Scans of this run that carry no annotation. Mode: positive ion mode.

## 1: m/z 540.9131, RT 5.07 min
strong (>30%): 153.0011 210.0671 352.9476 354.9454 379.0334 381.0304 540.9116
medium (5-30%): 154.0073 154.9931 182.0763 200.9543 202.9543 209.0615 211.0708 226.0618 274.0300 299.1056 353.9551 355.9474 356.9418 380.0347 382.0337 442.9340 444.9266 444.9826 459.9449 538.9112
weak (<5%): 457.9497

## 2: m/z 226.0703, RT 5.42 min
strong (>30%): 179.0607 207.0557
medium (5-30%): 91.0565 126.8888 129.0678 131.0036 136.9277 152.0461 153.0411 161.0022 164.9916 168.0466 180.0603 180.0852 181.0656 188.9685 197.0717 206.8730 207.1161 208.0583 212.0608 226.0718
weak (<5%): 159.0985

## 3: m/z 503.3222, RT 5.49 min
strong (>30%): 244.1691 260.1659
medium (5-30%): 102.0006 116.0362 140.9601 159.0733 176.0771 208.0612 220.9218 232.1616 242.1506 245.1754 246.1847 247.0525 260.2244 261.1665 262.1795 262.9604 284.1829 312.8527 322.2502 325.2439 348.8966 385.1711 393.1274 488.1342
weak (<5%): 149.0087 202.1117

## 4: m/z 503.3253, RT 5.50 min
strong (>30%): 244.1694 260.1640
medium (5-30%): 242.1508 245.1749 261.1694
weak (<5%): 106.9004 156.9322 159.0677 184.0670 197.0737 215.0201 243.1655 246.9182 246.9494 259.9679 262.7928 262.8412 262.8978 267.0832 275.1709 281.1050 323.0286 340.9556 342.8523 376.9834 413.1176 413.2590 454.9496

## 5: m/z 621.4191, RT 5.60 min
strong (>30%): 393.9695 477.9906 540.0033 558.0106 621.4147
medium (5-30%): 254.9277 260.1665 269.9364 282.2759 329.9533 339.2398 349.9592 352.0335 352.9511 353.9579 371.9940 373.9689 395.9603 397.1062 414.3344 415.9691 421.6905 455.9933 456.9868 457.9860 475.9868 478.9841 500.9850

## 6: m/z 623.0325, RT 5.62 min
strong (>30%): 475.9982 540.0038 558.0113 621.4197 623.0327
medium (5-30%): 123.9990 142.9567 190.9575 269.9986 272.9989 365.0985 365.1896 375.9498 377.2333 393.9724 395.9670 397.3560 413.9922 415.9754 446.0599 455.9898 477.9914 493.9915 541.0029 559.0118 589.1414 620.8564 621.2583

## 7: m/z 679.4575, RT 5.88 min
strong (>30%): 679.4597
medium (5-30%): 127.1105 137.0557 151.0027 159.0809 169.0143 174.0335 177.0544 179.0145 191.0289 232.9043 235.1820 260.1664 280.8484 301.1677 310.1898 359.2198 398.2560 415.2617 419.9251 475.2602 502.9137 550.9969 552.9958 586.7410 587.4297 602.0016 622.0237

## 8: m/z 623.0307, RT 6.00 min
strong (>30%): 477.9884 623.0301
medium (5-30%): 99.0154 123.9967 137.0789 172.9626 186.1264 198.8637 231.0967 267.9421 311.0095 316.1311 352.2239 363.3495 367.2095 390.3733 393.9716 395.0215 409.3364 412.8832 455.9872 476.0026 530.8634 540.0067 540.0734 541.0144 558.0140 621.4211

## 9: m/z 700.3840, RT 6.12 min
strong (>30%): 286.1801
medium (5-30%): 184.0730 287.1831 437.1909
weak (<5%): 139.1769 144.9816 145.1780 186.0885 188.1823 231.7983 246.2190 248.9590 265.7723 270.1815 284.1996 286.0390 286.2357 286.9071 288.1856 289.1911 300.0373 315.1741 357.1432 365.0035 400.2857 418.8992 438.2002 513.0930

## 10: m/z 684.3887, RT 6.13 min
strong (>30%): 270.1855
medium (5-30%): 268.1684 269.1729 271.1890 437.1987
weak (<5%): 81.9074 123.9480 155.0749 156.9345 166.9841 184.8053 199.1609 199.9078 234.1528 270.1415 271.2277 272.1867 272.7799 273.2025 274.1858 277.2357 286.1903 335.1445 346.1137 361.0570 394.7530 439.1971 647.3093

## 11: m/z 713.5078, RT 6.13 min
strong (>30%): 282.2773 297.2885 299.3062 300.3098
medium (5-30%): 60.9338 97.1040 117.0942 119.0902 149.0136 259.1385 280.2620 281.2678 286.1769 298.2896 298.8540 299.3398 303.1650 309.2242 413.2509 437.1934 438.2009 540.1832 569.0510 575.5056 582.0653 584.9945 592.1367 679.0300

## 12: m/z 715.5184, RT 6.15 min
strong (>30%): 299.3069 437.1908
medium (5-30%): 81.0747 97.1040 117.0921 145.0558 175.1313 239.2354 251.1876 280.2644 282.2831 297.2905 298.2802 299.2697 299.3626 300.3036 308.2949 359.9433 362.8039 384.1962 399.1330 438.1943 438.2807 439.1926 464.8477 554.3613 575.5084 602.3330

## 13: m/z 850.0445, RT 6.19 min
strong (>30%): 437.1925 438.1941 807.9955
medium (5-30%): 79.9368 119.0879 158.9077 270.0669 280.1955 294.0960 362.2094 416.2056 417.2282 433.2470 453.1615 479.9906 522.8688 580.2436 592.7745 617.3241 626.9976 645.0093 698.4037 720.9514 743.1689 807.7039 809.0000 810.0162 850.0425

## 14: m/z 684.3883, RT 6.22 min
strong (>30%): 270.1846 272.1996
medium (5-30%): 271.1875 273.2012 274.1945 292.1632
weak (<5%): 86.9368 111.9529 168.0620 176.0664 185.0864 248.2631 270.6979 271.2411 284.9204 353.1683 399.2720 400.9341 437.1412 437.1935 477.9941 512.9621 568.1849 571.0393 615.1287 616.4507 622.0418 681.4612

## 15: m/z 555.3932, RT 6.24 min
strong (>30%): 272.2018 284.2018
medium (5-30%): 270.1853 271.1882 273.2026 285.2022 288.1999
weak (<5%): 121.1534 159.0664 160.0726 175.0551 175.1603 184.0791 203.8165 240.9141 270.2207 283.8713 284.2481 286.1852 286.2118 287.1731 289.2012 294.1782 332.1742 380.8179 405.1924 411.4989 522.1696

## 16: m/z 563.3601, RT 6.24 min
strong (>30%): 292.1666 294.1833 295.1862
medium (5-30%): 183.0395 206.1217 206.1674 244.0777 272.1965 274.2022 284.1992 290.2027 291.1686 293.1692 301.0573 310.1337 312.1992 333.0951 351.8621 360.0529 421.1234 437.2088 454.1697 455.0343 465.2732 466.1560 473.1823 484.1111 489.0941

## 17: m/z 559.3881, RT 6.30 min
strong (>30%): 270.1847 272.2014 288.1960 289.1981
medium (5-30%): 79.0560 109.0545 139.8694 159.0733 163.0668 176.0400 179.8504 184.9782 198.1410 216.1816 231.1419 236.9900 249.7184 259.8620 272.0470 273.2059 274.2063 286.3112 288.2558 290.2059 376.9175 385.1045 407.9619 451.2215

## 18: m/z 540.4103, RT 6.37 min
strong (>30%): 270.1849 272.2002
medium (5-30%): 44.9474 115.0234 129.1738 147.0038 149.0256 155.0772 156.8945 174.0544 181.9358 189.1624 192.2093 203.0651 222.1584 225.1102 243.0011 243.1312 271.1782 271.8667 273.1997 282.2491 298.8228 339.9834 368.1011 398.1328 421.3068 454.9832

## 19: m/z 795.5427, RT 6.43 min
strong (>30%): 795.5394
medium (5-30%): 117.0936 156.9867 175.1260 240.1155 261.1260 263.1569 311.2126 312.7751 318.2976 349.2640 359.2120 378.0182 385.1552 392.9261 408.0461 409.2356 447.2610 455.1654 457.7816 510.4572 592.2426 605.5032 616.5392 651.1632 665.4694 735.4132 753.0810

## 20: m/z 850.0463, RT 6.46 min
strong (>30%): 807.9951
medium (5-30%): 115.0361 184.0748 277.2386 300.0610 322.9210 324.2297 391.8943 401.7461 417.1591 437.1242 437.1894 453.1699 472.9785 524.9618 552.1213 572.8739 600.4022 601.5278 627.0374 661.6354 693.9874 738.9696 780.9863 807.8790 809.0002 817.4501 850.0394

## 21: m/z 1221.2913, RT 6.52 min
strong (>30%): 282.2776 300.2927
medium (5-30%): 115.0085 158.8602 211.2415 213.2078 230.0401 264.2706 267.7103 281.9019 283.2798 284.2799 295.2257 301.2916 302.2966 337.2436 437.1869 443.3097 556.2819 792.9314 927.0522 940.3850 1043.0522 1053.5496 1055.0082 1059.9340 1062.1355 1111.7434

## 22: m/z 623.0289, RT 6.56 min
strong (>30%): 322.2722 393.9737 540.0020 558.0169 623.0295
medium (5-30%): 186.0205 248.9794 298.2158 316.9372 322.2178 351.9998 368.1469 373.9701 394.1722 394.9904 402.9066 413.9745 455.9854 475.9948 477.9917 478.0330 500.7401 515.1583 541.0010 559.0185 603.0306 611.3528 615.8139

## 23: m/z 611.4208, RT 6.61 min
strong (>30%): 298.2155 299.2154 314.2132
medium (5-30%): 95.0484 133.9709 159.0681 172.1008 176.9272 211.1316 223.7908 282.2762 297.1997 298.2766 301.2260 302.2031 308.1795 313.2392 315.2114 322.2926 326.3127 431.1641 467.0314 477.1031 494.1826 495.0580 525.3946 569.2921 577.3120

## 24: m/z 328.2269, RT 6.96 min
strong (>30%): 158.0600 159.0695 162.0555 172.0757 175.0644 176.0699 184.0772 186.0893 286.1830 310.3094 328.2249
medium (5-30%): 127.1395 130.0642 144.0846 146.0598 160.0733 171.0691 173.0792 174.0563 183.0682 185.0857 188.0713 197.0884 199.0985 211.0961 215.1248 240.1367 245.1376

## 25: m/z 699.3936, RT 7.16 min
strong (>30%): 184.0738
medium (5-30%): 125.0947 135.0014 164.9454 174.0412 180.0690 200.8954 227.1984 228.1986 242.2888 243.0816 315.1153 318.2137 326.2697 335.1878 339.1847 343.2231 344.2336 389.2897 392.1148 396.2588 444.3398 465.7952 518.0167 528.3972 529.2535 662.0073 699.3848

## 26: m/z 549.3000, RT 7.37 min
strong (>30%): 379.1700 380.1747
medium (5-30%): 97.0981 104.9955 145.0797 149.0159 162.0100 195.0028 209.1176 215.1011 233.1157 247.2055 252.1620 269.0031 269.1596 275.0981 275.1245 287.1157 305.1270 368.2309 384.3365 504.5775 511.3380 512.3094 546.3729 547.3631 547.4840 549.2932

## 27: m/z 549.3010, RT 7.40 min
strong (>30%): 379.1697
medium (5-30%): 91.0602 111.1194 114.1042 121.0636 127.0387 133.1119 205.1183 233.1092 249.1471 252.1620 270.1748 283.1081 285.2795 287.1561 292.2413 319.2169 320.2228 342.2964 365.2312 380.1743 381.1664 404.2387 443.1800 480.9800 487.2744 488.2881 549.2995

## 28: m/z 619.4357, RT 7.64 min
strong (>30%): 247.9406 261.1273 269.9342 393.9695 415.9822 455.9952 475.9994 477.9860 523.3541 540.0009 558.0165 619.4380
medium (5-30%): 99.9969 103.0149 120.0792 123.1217 140.1117 149.0766 203.9868 223.1729 248.9809 288.9443 311.9581 319.2218 329.9686 457.9863 540.9941 603.7683

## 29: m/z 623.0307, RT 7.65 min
strong (>30%): 319.2310 477.9835 540.0062 623.0305
medium (5-30%): 123.1150 146.1687 164.1525 269.9363 289.9451 291.9423 297.2408 309.9480 391.9704 393.9624 395.9780 415.9734 455.9868 475.9797 476.9775 478.9881 518.0214 524.3463 558.0247 559.0216 583.7831 619.4438 620.4453 621.4332

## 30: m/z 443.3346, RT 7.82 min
strong (>30%): 443.3319
medium (5-30%): 93.0724 102.0941 123.1239 160.1306 175.0288 253.1827 259.0392 263.2344 277.7024 283.2620 300.2921 302.1343 303.1926 310.3262 334.2534 340.3208 341.3215 366.3110 377.2458 383.0477 388.2670 398.3035 398.3352 440.3974 441.2113 441.3574 441.4138

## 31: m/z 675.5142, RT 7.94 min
strong (>30%): 321.2395
medium (5-30%): 320.2299 321.2866 322.2454 371.2659 377.2643 378.2703 379.2702
weak (<5%): 86.0881 94.9109 120.0053 133.0638 179.1394 186.0884 189.1132 200.0623 287.2033 317.1001 319.2240 323.9795 337.1962 338.2008 344.2706 377.0218 402.1370 422.1723 468.3688 495.2884

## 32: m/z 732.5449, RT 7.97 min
strong (>30%): 184.0737 377.2657 378.2679
medium (5-30%): 49.9896 63.0955 86.0992 96.0900 115.0746 185.0793 191.1800 252.3041 294.2872 353.2243 359.2271 375.1675 376.7092 377.3949 378.3198 380.3418 381.2669 528.0182 560.5566 632.5553 669.3931
weak (<5%): 336.0474 344.8683 436.3104 592.4991

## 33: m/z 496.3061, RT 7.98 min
strong (>30%): 260.1649
medium (5-30%): 96.0784 121.0636 138.9026 140.0670 145.1037 151.1004 159.0658 164.9073 189.0805 191.1395 195.1362 211.0972 246.1940 259.1512 261.1693 309.1088 324.2372 331.1678 358.0903 369.2960 377.2884 409.3846 413.1094 440.2348 447.2780 454.3348 463.3319

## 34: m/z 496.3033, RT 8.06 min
strong (>30%): 260.1620
medium (5-30%): 82.0730 85.1080 111.0588 142.9514 150.0686 153.1280 163.1482 188.1169 197.0709 201.1239 202.1118 227.0413 238.0779 250.0046 260.1251 260.2131 261.1701 262.1730 263.1668 293.1292 324.2159 335.1555 339.1888 355.1850 377.2708 437.1914 437.3078

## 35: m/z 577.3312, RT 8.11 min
strong (>30%): 233.1135 379.1698 380.1752 407.1984 408.2016
medium (5-30%): 104.9903 121.0986 132.0522 167.9795 175.1129 184.0735 227.1998 237.1431 250.0830 292.1563 333.1603 337.0466 351.2880 361.1474 378.4435 386.1585 406.9789 407.2436 409.1915 425.2206 461.3742 487.0502 574.4169

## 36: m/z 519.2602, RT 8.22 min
strong (>30%): 519.2584
medium (5-30%): 163.0771 194.0797 207.0589 209.0316 219.1320 224.1303 251.0470 252.2759 255.1191 258.3136 261.1456 264.2676 307.1150 308.1119 319.2349 335.2137 363.1713 364.1756 369.0021 369.3038 375.3103 400.2818 447.8460 469.3548 492.3247 499.4116 506.3835

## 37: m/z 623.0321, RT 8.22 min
strong (>30%): 81.0710 185.1352 264.2699 295.1713 333.2694 393.9727 395.9625 413.9770 475.9965 477.9889 495.9987 519.2510 540.0057 541.0383 558.0260 621.4110 623.0249
medium (5-30%): 204.9730 229.0765 242.1654 244.9232 249.9910 254.9223 259.0553 314.1868 333.9447 343.2057 604.8193

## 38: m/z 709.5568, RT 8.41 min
strong (>30%): 353.2658 354.2674 379.2816 380.2837
medium (5-30%): 184.0719 185.0778 355.2715 378.3297 384.1927
weak (<5%): 111.0441 144.0402 163.1482 171.0647 175.0420 176.1879 186.0777 200.1750 238.0012 248.9528 293.1224 356.2685 368.1435 379.3422 381.2883 564.5034 659.4636 707.4933 707.5597

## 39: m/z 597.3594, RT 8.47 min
strong (>30%): 211.1321 597.3598
medium (5-30%): 104.0727 151.0420 183.2170 193.0204 209.9147 211.0587 212.0629 213.0686 221.1167 224.0349 227.1250 229.0680 239.1591 242.2881 259.2952 264.2726 286.1806 288.1889 312.3254 399.2035 400.1971 409.2894 410.2904 427.2366 521.4294 537.3500

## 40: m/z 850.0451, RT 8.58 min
strong (>30%): 184.0748 379.2811
medium (5-30%): 80.9495 87.0610 125.0170 140.9034 140.9624 142.8925 164.9353 216.8369 320.3296 380.2809 381.2929 382.2972 460.2989 491.1885 491.2330 496.3951 497.2660 497.3129 552.4583 613.3257 662.5961 747.0547 779.4601 808.0031 809.0025 850.0450

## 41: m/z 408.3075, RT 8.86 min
strong (>30%): 111.1195 182.0840 183.0933 184.0745 195.0923 224.0915 250.1783 264.2659 349.1862 349.2568
medium (5-30%): 82.0676 125.0003 149.0281 150.0905 152.1529 160.9870 166.0682 203.2011 225.0447 236.1578 251.1624 263.9799 266.1677 266.2715 390.2633 394.3377 403.2341 406.3015

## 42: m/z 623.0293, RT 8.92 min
strong (>30%): 264.2692 265.2709 331.9586 413.9680 415.9779 540.0019 623.0303
medium (5-30%): 103.0512 123.9990 252.2647 282.2747 290.9245 305.2487 309.9448 329.9572 375.0253 392.0365 393.9729 411.9897 416.9486 433.9844 457.9905 477.9911 478.9724 491.3063 558.0078 559.0216 603.4561

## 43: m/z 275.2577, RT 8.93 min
strong (>30%): 175.0625 188.0710
medium (5-30%): 105.0300 105.0752 115.0596 135.1170 146.0603 147.0703 169.0762 171.1113 174.0607 176.0658 178.0549 186.0558 187.0603 188.1113 189.0640 196.0702 200.0988 202.0872 203.0877 216.1032 221.0694 228.1386 230.1245 244.1365 258.1408
weak (<5%): 213.1381

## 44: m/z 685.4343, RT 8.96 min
strong (>30%): 685.4344
medium (5-30%): 49.9095 109.1086 123.1150 124.9969 137.1277 171.1100 181.0547 184.0738 197.1935 205.0983 208.0582 260.1633 262.2484 264.2706 273.1859 349.2009 375.1367 403.2938 405.2042 436.3307 455.2122 491.2090 496.2673 547.4662 578.5071 607.0892 683.4864

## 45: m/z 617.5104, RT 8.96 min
strong (>30%): 264.2710 539.9956 617.5083
medium (5-30%): 142.0525 162.9906 176.1376 185.1350 233.0801 244.9199 261.1454 264.1607 269.9331 292.0272 304.2005 315.2126 331.9459 393.2928 397.3640 415.9585 455.9948 528.3013 531.3383 568.3917 584.4208 597.4399 602.0452 615.5082 615.5801

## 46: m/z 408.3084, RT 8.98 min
strong (>30%): 54.9986 55.9253 82.0676 94.0307 95.0330 99.0924 105.0750 109.1025 113.9451 122.0609 124.9993 149.1301 150.0851 151.0931 164.1017 178.1195 184.0708 192.1350 221.1747 223.1315 250.1810 264.2714 264.2999 266.1763 283.2603 284.1863 363.2587 390.3930

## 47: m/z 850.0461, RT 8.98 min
strong (>30%): 184.0753 807.9988 809.0045
medium (5-30%): 87.0481 127.0052 173.9968 185.0757 203.1247 223.0691 237.1096 267.1197 299.2562 316.0888 358.7679 366.1357 379.3415 441.2202 452.3035 526.3982 545.1613 585.2494 667.4817 734.4655 755.5440 792.6130 795.5651 810.0116 848.4155

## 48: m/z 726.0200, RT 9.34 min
strong (>30%): 117.0946 175.1375 685.4337 686.4346
medium (5-30%): 184.0681 186.1242 215.1475 229.1397 244.1669 284.8132 293.2379 302.2069 313.1868 365.7292 368.2463 407.2948 467.3629 542.4860 570.2560 585.5330 589.5213 663.4476 664.4490 666.4799 687.4259 708.5749 718.5258 722.5583

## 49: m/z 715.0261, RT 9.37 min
strong (>30%): 184.0743 186.1246 575.5029 577.5185
medium (5-30%): 87.0461 87.0591 117.0929 118.0944 137.1440 145.1060 164.0125 164.1092 175.1327 177.1230 204.1482 215.1451 229.1004 233.1768 244.1566 257.1040 261.1678 291.2183 387.2452 389.2428 503.2879 575.5657 576.5032 578.5134

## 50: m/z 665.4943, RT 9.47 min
strong (>30%): 495.2626 665.4929
medium (5-30%): 88.0468 94.0241 137.1324 177.0173 193.1945 200.0680 239.1309 264.2673 282.2802 353.2299 354.2296 364.1797 389.2194 399.2126 409.2524 439.2021 496.2684 551.3323 551.3759 552.3220 607.3928 608.3843 629.5842 647.4633 663.4617 663.6257

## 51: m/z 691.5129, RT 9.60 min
strong (>30%): 691.5104
medium (5-30%): 109.0941 133.1005 166.1297 184.8864 215.1395 219.2072 223.1373 236.1340 245.2156 260.1737 265.2475 312.2619 323.2107 331.1786 353.2228 370.2669 375.2677 409.2578 437.2114 439.4677 505.3366 505.3441 549.4813 551.5051 552.5087 688.4711 689.6467

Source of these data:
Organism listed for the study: Homo sapiens
Instrument: maXis
Preparation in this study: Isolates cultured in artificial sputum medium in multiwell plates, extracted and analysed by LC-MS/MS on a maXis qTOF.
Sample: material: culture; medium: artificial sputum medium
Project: CF Strains ASM Media
